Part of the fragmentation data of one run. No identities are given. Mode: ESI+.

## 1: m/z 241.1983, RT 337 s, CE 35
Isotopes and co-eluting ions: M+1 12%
+++ [33-100%] | 75.0260 93.0365
++ [8-33%] | 115.0571 241.1984
+ [0-8%] | 59.0310 107.0852 199.9967 213.1671 223.1154

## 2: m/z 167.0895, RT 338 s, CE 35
+++ [33-100%] | 84.9595 121.0840
++ [8-33%] | 56.9646 102.9701 104.0574
+ [0-8%] | 79.0540 81.0698 93.0697 94.0731 105.0700 107.0853 109.0645 120.9808 125.9861 132.0525 143.9966 149.0963 167.0895

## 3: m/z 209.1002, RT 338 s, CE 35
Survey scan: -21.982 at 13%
+++ [33-100%] | 121.0840
++ [8-33%] | 84.9596 167.0893
+ [0-8%] | 67.0540 94.0522 95.0490 104.0574 131.8423 149.0966 163.0947

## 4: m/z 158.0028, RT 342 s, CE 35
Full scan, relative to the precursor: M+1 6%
+++ [33-100%] | 78.9969 97.0074 106.9918 125.0024
+ [0-8%] | 55.0543 60.9863 70.0650 84.0807 87.0438 95.0855 102.0910 112.0754 113.0711 120.0236 130.0077 130.0650 148.0186 158.0027

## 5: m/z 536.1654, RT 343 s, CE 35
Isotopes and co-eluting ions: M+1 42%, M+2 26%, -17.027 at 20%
+++ [33-100%] | 281.0515 299.0623
++ [8-33%] | 73.0466 149.0449 167.0553 344.9772 359.0292 415.0378 503.1086 519.1393
+ [0-8%] | 91.0572 164.8001 223.0637 225.0432 239.0947 283.0299 341.0178 536.1650

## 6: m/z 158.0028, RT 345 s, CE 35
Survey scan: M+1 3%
+++ [33-100%] | 78.9970 97.0075 106.9919 125.0026
++ [8-33%] | 60.9864
+ [0-8%] | 57.0698 63.0021 70.0651 72.0443 83.9084 84.0443 84.0806 87.0442 87.0916 112.0756 113.0709 130.0078 158.0026

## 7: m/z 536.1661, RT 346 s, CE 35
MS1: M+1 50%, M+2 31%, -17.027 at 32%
+++ [33-100%] | 281.0511 299.0620
++ [8-33%] | 73.0466 149.0448 167.0552 344.9767 359.0287 415.0372 503.1080
+ [0-8%] | 91.0571 221.0842 223.0632 239.0949 283.0310 328.7955 422.9568 519.1398 536.1644

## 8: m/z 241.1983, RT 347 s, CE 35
+++ [33-100%] | 75.0260 93.0366
++ [8-33%] | 115.0573 241.1989
+ [0-8%] | 112.1478 119.0524 124.1192 199.9969 213.1670 223.1154 224.0639

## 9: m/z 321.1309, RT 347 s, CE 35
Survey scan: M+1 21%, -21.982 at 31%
+++ [33-100%] | 321.1317
+ [0-8%] | 64.9097 66.0637 115.1432 226.9074 279.7322

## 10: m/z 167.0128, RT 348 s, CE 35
+++ [33-100%] | 84.9596 121.0841
++ [8-33%] | 56.9647 102.9702 104.0575
+ [0-8%] | 79.0541 81.0697 91.0541 93.0697 94.0731 95.0489 105.0698 107.0854 109.0646 120.9807 125.9862 143.9967 149.0961

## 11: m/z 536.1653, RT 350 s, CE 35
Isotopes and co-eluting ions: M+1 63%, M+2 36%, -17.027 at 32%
+++ [33-100%] | 281.0513 299.0621
++ [8-33%] | 73.0466 91.0572 149.0448 167.0552 344.9767 359.0284 415.0370 503.1082 519.1400
+ [0-8%] | 221.0842 223.0639 225.0434 239.0952 283.0305 341.0185 536.1678

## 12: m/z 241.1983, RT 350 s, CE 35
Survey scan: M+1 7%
+++ [33-100%] | 75.0260 93.0365 241.1988
++ [8-33%] | 115.0571
+ [0-8%] | 55.0541 79.0541 94.0831 94.9539 95.0856 121.1007 141.0728 199.9964 213.1670 223.1144

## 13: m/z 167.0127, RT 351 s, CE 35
+++ [33-100%] | 84.9596 121.0841
++ [8-33%] | 56.9647 102.9703 104.0576
+ [0-8%] | 79.0541 81.0336 81.0697 91.0542 93.0698 94.0731 95.0491 107.0855 109.0647 120.9808 125.9863 143.9969 149.0962

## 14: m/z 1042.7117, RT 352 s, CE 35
+++ [33-100%] | 999.5388 1039.9631 1042.7146
++ [8-33%] | 500.2732 1000.5410 1029.4562 1029.6335 1031.3900 1032.8669 1032.9550 1033.1288 1036.6219 1038.1992 1039.2209 1039.7081 1040.8754 1041.0355 1041.2108

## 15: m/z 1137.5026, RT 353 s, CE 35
+++ [33-100%] | 178.2869 999.5380 1000.5392 1121.2814 1133.2251 1133.9597 1135.5930
++ [8-33%] | 225.0983 1106.4669 1117.1898 1127.7695 1131.8953 1132.1248 1132.7898 1134.1438 1135.8688

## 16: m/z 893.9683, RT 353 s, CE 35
+++ [33-100%] | 893.9705
++ [8-33%] | 500.2740 871.2283 877.8452 883.1583 884.2391 884.4663 884.7004 885.4664 885.6075 885.7514 889.5323 889.9073 890.7170 891.3193 891.5396 891.6133 892.4655

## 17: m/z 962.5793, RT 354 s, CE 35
+++ [33-100%] | 953.4147 957.9200 962.5812
++ [8-33%] | 225.0988 943.6589 953.8120 956.7251 957.1862 957.8284 958.1766 958.4209 959.8113 959.8949 960.1238

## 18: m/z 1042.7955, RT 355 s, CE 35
+++ [33-100%] | 999.5402 1041.2180 1042.7983
++ [8-33%] | 225.0987 1000.5419 1003.6177 1019.1705 1019.3528 1029.8188 1032.6323 1033.0508 1033.2014 1037.1783 1038.1285 1039.7173 1040.0461 1040.8805 1041.0629

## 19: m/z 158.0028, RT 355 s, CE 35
+++ [33-100%] | 78.9970 97.0076 106.9920 125.0026
++ [8-33%] | 60.9864 112.0757
+ [0-8%] | 70.0651 72.0444 84.0443 84.0808 87.0440 88.0758 88.0950 95.0489 95.0857 113.0712 130.0080 140.0709

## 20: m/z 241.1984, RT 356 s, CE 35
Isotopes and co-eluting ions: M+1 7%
+++ [33-100%] | 75.0260 93.0365 241.1986
+ [0-8%] | 60.9714 62.0598 69.0698 84.9471 98.0286 115.0574 142.8699 166.8293 199.9972 213.1670 223.1154

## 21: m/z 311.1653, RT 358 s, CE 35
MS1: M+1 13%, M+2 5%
+++ [33-100%] | 311.1654
+ [0-8%] | 136.0613 232.1254 270.9565 293.0974 293.1556

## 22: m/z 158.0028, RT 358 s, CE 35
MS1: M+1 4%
+++ [33-100%] | 78.9970 97.0076 106.9920 125.0027
++ [8-33%] | 60.9864
+ [0-8%] | 56.0495 58.0650 67.0542 69.0700 70.0652 87.0919 95.0854 98.0601 112.0756 120.0237 130.0077 148.0190 158.0024

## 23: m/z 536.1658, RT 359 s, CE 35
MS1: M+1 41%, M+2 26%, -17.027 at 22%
+++ [33-100%] | 149.0449 281.0514 299.0621
++ [8-33%] | 73.0466 167.0552 344.9772 359.0290 415.0374 503.1086
+ [0-8%] | 91.0573 221.0839 223.0641 225.0432 239.0952 283.0312 326.9653 519.1400 536.1685

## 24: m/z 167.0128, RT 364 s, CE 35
+++ [33-100%] | 84.9596 121.0841
++ [8-33%] | 56.9647 102.9702 104.0575
+ [0-8%] | 79.0540 81.0699 91.0542 93.0698 95.0490 97.0646 105.0698 107.0854 109.0646 120.9808 125.9862 143.9968 149.0961

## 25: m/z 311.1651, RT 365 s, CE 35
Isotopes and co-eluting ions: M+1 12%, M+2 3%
+++ [33-100%] | 311.1655
+ [0-8%] | 88.9927 108.9716 119.9280 170.0647 293.1549

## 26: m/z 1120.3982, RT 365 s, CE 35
+++ [33-100%] | 244.0930 1120.4075
++ [8-33%] | 178.2801 357.1409 709.3374 955.4729 1084.5166 1085.5194 1109.5448 1109.7363

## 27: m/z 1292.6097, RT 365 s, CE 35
+++ [33-100%] | 244.0943 1109.3495 1109.5508 1165.5863 1165.8362 1166.0870 1206.5962 1206.7944 1206.9955 1207.1954 1207.3975 1247.3751 1247.6232 1247.8754 1264.8765 1265.3864 1289.1066

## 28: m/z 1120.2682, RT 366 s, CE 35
+++ [33-100%] | 178.2826 244.0937 357.1418 955.4787 1084.5205 1117.6052 1120.2740
++ [8-33%] | 319.1987 470.2264 709.3417 1085.5271 1109.7433 1113.1426 1115.1426 1116.4678

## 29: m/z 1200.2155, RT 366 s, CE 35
+++ [33-100%] | 178.2857 244.0938 357.1422 1109.5441 1165.3270 1165.5790 1165.8293 1166.0795 1196.3481

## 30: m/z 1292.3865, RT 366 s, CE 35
+++ [33-100%] | 244.0938 1165.3286 1165.5779 1165.8306 1206.5889 1206.7877 1206.9863 1207.1866 1207.3888 1207.5879 1247.1143 1247.3677 1247.6160 1287.9440 1288.1466 1289.0033

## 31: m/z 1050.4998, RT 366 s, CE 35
+++ [33-100%] | 178.2803 178.2907 244.0935 319.1988 357.1418 470.2263 709.3405 808.4088 955.4767 1009.2847 1038.5107 1046.5715 1046.7074 1047.3124 1048.0106 1048.5088

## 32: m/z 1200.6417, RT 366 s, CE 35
+++ [33-100%] | 178.2843 244.0933 1165.5729 1165.8304 1196.6814 1198.8588 1199.0054
++ [8-33%] | 1166.0771 1196.3459

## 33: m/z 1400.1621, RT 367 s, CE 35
+++ [33-100%] | 244.0935 1165.5768 1206.5844 1206.7833 1206.9858 1207.1852 1207.3855 1247.3635 1297.1331 1297.3853 1297.6338 1297.8843 1325.6549 1386.4225 1386.6766 1386.9374 1395.5013 1398.4900

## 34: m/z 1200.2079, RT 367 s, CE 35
+++ [33-100%] | 244.0936 357.1417 994.6929 1109.3441 1109.7427 1165.5774 1165.8274 1196.6781 1197.1367 1198.6951

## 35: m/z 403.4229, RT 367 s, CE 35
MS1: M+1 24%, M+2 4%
+++ [33-100%] | 202.2168
++ [8-33%] | 142.1591
+ [0-8%] | 100.1120 146.1541 184.2064

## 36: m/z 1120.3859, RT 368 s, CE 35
+++ [33-100%] | 178.2837 244.0935 1117.3361 1120.3958
++ [8-33%] | 319.1983 357.1415 470.2255 709.3392 955.4763 1097.5234 1109.3329 1109.5436 1113.1630 1116.0623 1116.3945 1117.5837

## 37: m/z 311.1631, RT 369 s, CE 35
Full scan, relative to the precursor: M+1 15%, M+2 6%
+++ [33-100%] | 311.1654
+ [0-8%] | 60.0477 80.8889 136.0616 144.9825 188.0468 245.8521 247.0680 258.9250 284.1674 293.1547

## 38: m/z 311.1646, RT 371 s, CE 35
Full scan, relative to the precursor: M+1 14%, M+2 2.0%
+++ [33-100%] | 311.1654
+ [0-8%] | 58.9417 65.0124 123.0414 187.1396 238.9492 247.0676 293.1547

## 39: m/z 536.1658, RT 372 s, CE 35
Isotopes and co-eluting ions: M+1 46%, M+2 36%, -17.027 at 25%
+++ [33-100%] | 299.0621
++ [8-33%] | 73.0466 149.0449 167.0551 281.0514 344.9767 359.0299 415.0372 503.1083 519.1398
+ [0-8%] | 91.0571 221.0851 223.0638 225.0429 239.0951 283.0306 341.0185 536.1664

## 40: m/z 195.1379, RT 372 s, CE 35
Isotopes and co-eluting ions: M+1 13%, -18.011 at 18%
+++ [33-100%] | 93.0699 95.0491 137.0962 195.1382
++ [8-33%] | 67.0542 71.0491 79.0541 81.0335 81.0701 89.0597 91.0543 97.0647 99.0442 107.0856 109.0647 111.0804 119.0861 135.1167

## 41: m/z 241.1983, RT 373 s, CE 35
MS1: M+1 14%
+++ [33-100%] | 75.0260 93.0366 241.1988
++ [8-33%] | 115.0572
+ [0-8%] | 57.9315 59.0312 93.0699 95.0856 107.0858 107.8570 113.8895 119.0526 169.0695 189.1013 199.9965 213.1674

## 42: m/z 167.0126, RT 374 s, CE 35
+++ [33-100%] | 84.9597 121.0842
++ [8-33%] | 56.9647 102.9702 104.0576
+ [0-8%] | 79.0542 81.0698 91.0543 93.0699 94.0732 105.0701 107.0604 107.0855 109.0648 120.9810 125.9862 143.9970 149.0962

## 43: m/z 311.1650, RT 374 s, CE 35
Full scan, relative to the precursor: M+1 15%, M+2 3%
+++ [33-100%] | 311.1654
+ [0-8%] | 81.9699 137.0648 195.0990 265.0775 293.1553 300.8749

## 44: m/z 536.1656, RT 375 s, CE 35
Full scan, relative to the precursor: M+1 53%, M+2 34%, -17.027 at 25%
+++ [33-100%] | 281.0513 299.0622
++ [8-33%] | 149.0449 167.0553 344.9770 359.0290 415.0377 503.1085
+ [0-8%] | 73.0467 91.0572 221.0844 223.0635 225.0432 239.0951 283.0307 310.2332 519.1392 536.1654

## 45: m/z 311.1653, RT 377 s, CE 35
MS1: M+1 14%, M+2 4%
+++ [33-100%] | 311.1654
+ [0-8%] | 114.8513 136.0615 229.0265 287.8211 287.9471 293.1551

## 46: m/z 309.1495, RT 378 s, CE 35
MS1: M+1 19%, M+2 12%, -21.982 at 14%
+++ [33-100%] | 309.1497
+ [0-8%] | 115.9500 145.8428 181.0121 185.0309

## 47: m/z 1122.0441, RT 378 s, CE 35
+++ [33-100%] | 1113.4839 1122.0441
++ [8-33%] | 178.2783 178.2884 326.1717 794.4083 795.4091 907.4909 1020.5736 1084.3334 1084.8302 1091.6134 1113.5970 1113.7092 1113.8185 1113.9346 1114.0432 1114.1580

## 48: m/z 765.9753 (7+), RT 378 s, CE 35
+++ [33-100%] | 225.0983 725.9491 726.4507 763.2583 763.4005 763.5453 763.6882 763.8323 765.9742 776.4734 811.9911 812.4932 885.5255 886.0258
++ [8-33%] | 714.3512 714.5511 776.9739 886.5289

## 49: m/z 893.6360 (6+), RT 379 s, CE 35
+++ [33-100%] | 893.6370
++ [8-33%] | 178.2843 225.0984
+ [0-8%] | 217.1337 388.1624 725.9482 726.4501 811.9905 812.4908 877.3989 883.9012 885.5276 886.0267 890.4678 890.6378 890.7974 993.5706 1450.8915

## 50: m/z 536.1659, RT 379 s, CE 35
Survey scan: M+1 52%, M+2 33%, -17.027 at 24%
+++ [33-100%] | 299.0621
++ [8-33%] | 73.0467 149.0448 167.0552 281.0512 344.9769 359.0292 415.0371 503.1079 519.1379
+ [0-8%] | 91.0572 221.0846 223.0645 225.0436 239.0950 283.0311 326.9641 536.1666

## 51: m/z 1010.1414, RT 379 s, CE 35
+++ [33-100%] | 988.4374 1010.1455
++ [8-33%] | 794.4078 907.4954 981.1327 988.1353 988.2394 988.3372 988.5358 988.6404 988.7478 998.8380 1002.2401 1002.3351 1002.4379 1002.5422 1002.6394 1002.7392

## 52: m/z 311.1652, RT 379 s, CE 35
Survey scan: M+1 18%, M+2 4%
+++ [33-100%] | 75.0260 85.8728 112.0963 138.8934 160.9448 174.8999 192.9103 248.8997 249.0661

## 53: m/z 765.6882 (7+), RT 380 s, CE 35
+++ [33-100%] | 225.0983 725.9501 726.4504 726.9510 763.2618 763.5457 763.6891 763.8337 763.9754 776.4742 811.9916 812.4938 885.5247 886.0277 886.5286
++ [8-33%] | 763.4005 812.9946 879.6812

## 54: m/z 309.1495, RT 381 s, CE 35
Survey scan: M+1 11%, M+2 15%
+++ [33-100%] | 309.1499
+ [0-8%] | 76.0589 159.8253 242.8732 273.2420

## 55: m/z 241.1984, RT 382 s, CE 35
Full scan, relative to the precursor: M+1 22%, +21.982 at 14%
+++ [33-100%] | 75.0260 93.0365 241.1985
+ [0-8%] | 59.0312 77.0416 77.0907 86.0887 93.0699 95.0857 115.0574 199.9967 221.7435 223.1151 224.1114 226.7789

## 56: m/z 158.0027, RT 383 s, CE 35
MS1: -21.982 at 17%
+++ [33-100%] | 78.9970 97.0076 106.9919 125.0026
++ [8-33%] | 60.9864 112.0756
+ [0-8%] | 56.0495 57.0699 58.0651 69.0699 70.0650 75.0260 84.0808 93.0367 95.0855 99.0440 130.0085 158.0035

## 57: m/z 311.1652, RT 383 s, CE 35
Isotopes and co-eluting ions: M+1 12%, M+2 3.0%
+++ [33-100%] | 64.9558 197.7982 212.1605 248.9011 251.8950 258.7845 295.1717 300.8464 306.1804

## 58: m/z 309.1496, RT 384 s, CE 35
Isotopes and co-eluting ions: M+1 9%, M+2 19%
+++ [33-100%] | 309.1498
+ [0-8%] | 63.5060 66.2580 75.4935 76.8635 97.7887 113.1901 147.5642 178.2871 243.6454

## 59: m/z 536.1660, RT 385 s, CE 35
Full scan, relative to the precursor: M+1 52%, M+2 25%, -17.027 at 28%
+++ [33-100%] | 281.0513 299.0622
++ [8-33%] | 73.0466 149.0448 167.0554 344.9770 359.0288 415.0372 503.1083
+ [0-8%] | 91.0572 221.0847 223.0635 225.0432 239.0949 283.0310 341.0186 519.1406 536.1693

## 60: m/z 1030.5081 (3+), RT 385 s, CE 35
+++ [33-100%] | 159.0917 245.0956 344.1645 347.2293 475.2888 542.2292 574.3568 667.3356 707.3098 741.3721 866.4638 927.3663 1024.8320 1147.5841 1148.5844 1333.6642 1334.6600 1366.6490

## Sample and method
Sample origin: Homo sapiens
MS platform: Thermo Orbitrap Fusion Lumos Tribrid
Clinical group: leukemia
Method: reversed-phase positive mode
Material: pre-infusion CD19 CAR-T cells
Run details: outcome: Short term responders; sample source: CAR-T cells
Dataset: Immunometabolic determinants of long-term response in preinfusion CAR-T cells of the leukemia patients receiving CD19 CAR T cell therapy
